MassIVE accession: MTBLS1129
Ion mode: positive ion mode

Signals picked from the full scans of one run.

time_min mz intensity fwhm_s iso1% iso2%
5.59 415.217 2.6e3 2 - -
5.60 256.954 3.9e3 43 - -
5.60 606.549 2.5e3 5 - -
5.61 382.315 1.5e4 3 22 -
5.61 175.133 7.1e3 3 - -
5.61 346.311 4.4e3 3 - -
5.62 375.212 3.0e3 3 - -
5.62 104.107 1.1e4 3 - -
5.62 282.903 4.1e3 28 - -
5.62 321.130 4.0e3 3 19 -
5.62 149.059 3.9e3 2 - -
5.62 125.083 3.1e3 4 - -
5.62 552.259 3.0e3 3 - -
5.62 353.077 2.9e3 3 - -
5.63 253.633 1.0e4 3 - -
5.63 490.288 4.3e3 2 32 -
5.63 282.277 3.6e3 4 - -
5.64 263.201 1.0e4 3 - -
5.64 219.899 2.6e3 3 - -
5.64 396.311 3.3e3 2 28 -
5.65 236.999 4.4e3 2 - -
5.65 100.959 2.6e3 3 - -
5.66 257.975 3.2e3 3 - -
5.66 452.273 3.0e3 4 - -
5.66 437.195 3.6e3 7 - -
5.66 229.142 3.4e3 3 - -
5.67 518.324 6.6e3 3 28 -
5.68 350.254 6.0e3 5 29 -
5.68 217.104 3.1e3 6 - -
5.68 149.082 2.5e3 4 - -
5.68 494.323 1.1e4 3 - -
5.68 237.002 4.7e3 3 - -
5.68 384.292 3.8e3 2 - -
5.68 389.248 3.1e3 3 - -
5.68 446.311 3.0e3 3 - -
5.68 273.951 2.6e3 3 - -
5.69 542.324 5.2e3 3 - -
5.69 273.958 2.9e3 3 - -
5.69 316.320 4.4e3 3 - -
5.70 325.198 3.0e3 4 - -
